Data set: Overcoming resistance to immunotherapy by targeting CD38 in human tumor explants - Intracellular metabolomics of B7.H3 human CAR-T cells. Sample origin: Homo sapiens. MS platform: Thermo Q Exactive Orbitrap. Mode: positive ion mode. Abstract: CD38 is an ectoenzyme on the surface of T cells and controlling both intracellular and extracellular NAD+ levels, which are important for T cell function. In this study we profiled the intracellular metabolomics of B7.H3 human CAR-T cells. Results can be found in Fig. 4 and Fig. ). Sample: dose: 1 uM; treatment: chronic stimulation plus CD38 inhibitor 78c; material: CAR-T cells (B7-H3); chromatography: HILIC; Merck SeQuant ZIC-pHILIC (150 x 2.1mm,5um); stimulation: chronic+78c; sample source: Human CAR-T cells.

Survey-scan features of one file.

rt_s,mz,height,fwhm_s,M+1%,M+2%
525,118.050,3.2e5,30,-,-
525,346.088,3.0e5,7,-,-
526,707.076,2.1e6,16,-,-
526,503.052,2.1e6,15,-,-
526,391.054,2.0e6,15,-,-
526,393.051,2.0e6,15,-,-
526,177.044,1.9e6,16,-,-
526,179.041,1.9e6,15,-,-
526,442.060,1.9e6,17,-,-
526,495.063,1.4e6,16,-,-
526,283.050,1.4e6,16,-,-
526,721.056,1.3e6,16,-,-
526,450.048,1.3e6,16,-,-
526,605.064,1.2e6,15,24,95
526,552.061,1.1e6,16,-,-
526,554.057,1.0e6,15,39,-
526,395.048,9.7e5,15,-,-
526,660.064,9.7e5,13,-,-
526,658.067,8.3e5,16,-,-
526,609.058,7.2e5,13,-,-
526,505.049,7.1e5,16,-,-
526,79.229,6.9e5,16,-,-
526,550.064,6.6e5,12,-,-
526,289.041,6.0e5,13,-,-
526,79.007,5.9e5,15,-,-
526,603.067,5.5e5,17,-,-
526,79.451,5.4e5,16,-,-
526,79.228,5.2e5,15,-,-
526,551.063,4.9e5,13,-,-
526,656.070,4.5e5,14,-,-
526,79.006,4.2e5,15,-,-
526,79.450,4.0e5,15,-,-
526,344.042,4.0e5,17,-,-
526,452.045,3.6e5,13,-,-
526,664.058,3.4e5,16,-,-
526,723.053,3.2e5,15,-,-
526,611.054,3.1e5,13,-,-
526,79.673,3.1e5,14,-,-
526,872.076,2.8e5,8,-,-
526,78.785,2.7e5,14,-,-
526,874.073,2.5e5,12,-,-
526,79.672,2.4e5,16,-,-
528,662.062,7.0e5,17,-,-
528,553.060,6.8e5,12,-,-
528,339.048,2.8e5,15,-,-
528,500.054,2.5e5,12,-,-
529,164.085,1.9e6,5,-,-
529,165.080,3.9e5,22,-,-
529,310.113,3.0e5,8,-,-
530,302.071,2.0e6,16,-,-
530,293.098,5.2e5,14,-,-
530,301.075,5.2e5,16,-,-
531,102.055,2.4e6,24,-,-
531,185.056,1.1e6,6,-,-
531,74.060,9.9e5,7,-,-
531,197.056,9.8e5,7,-,-
531,124.073,8.5e5,7,-,-
531,198.098,8.5e5,16,-,-
531,388.081,8.4e5,6,-,-
531,121.069,5.9e5,6,-,-
531,337.051,5.7e5,6,-,-
531,167.045,5.5e5,8,-,-
531,98.984,3.0e5,9,-,-
532,187.069,2.4e6,6,-,-
532,227.066,2.3e6,11,14,-
532,283.110,2.1e6,8,-,-
532,550.134,1.2e6,3,-,-
532,422.051,1.1e6,5,-,-
532,518.039,1.0e6,3,-,-
532,445.163,1.0e6,5,-,-
532,344.073,9.8e5,5,-,-
532,114.055,9.8e5,15,-,-
532,117.082,7.1e5,7,-,-
532,255.059,6.3e5,9,-,-
532,269.061,6.1e5,20,-,-
532,366.133,4.3e5,14,-,-
532,157.074,3.6e5,9,-,-
532,207.098,3.5e5,21,-,-
532,182.093,3.4e5,13,-,-
532,226.082,3.0e5,7,-,-
532,113.035,3.0e5,15,-,-
532,256.985,2.9e5,6,-,-
532,287.059,2.8e5,14,-,-
533,262.103,2.3e6,6,21,-
533,117.076,1.5e6,6,-,-
533,414.065,1.5e6,5,-,-
533,536.119,1.2e6,5,-,-
533,217.082,7.3e5,16,-,-
533,86.096,7.3e5,6,-,-
533,535.122,6.5e5,6,-,-
533,100.056,3.8e5,9,-,-
533,384.067,3.6e5,6,-,-
533,207.124,3.3e5,64,-,-
533,392.288,2.7e5,199,-,-
533,225.098,2.5e5,9,-,-
535,133.074,1.5e6,9,-,-
535,515.214,1.0e6,6,-,-
535,294.110,9.0e5,10,-,-
535,431.148,7.6e5,8,-,-
535,211.119,7.1e5,11,-,-
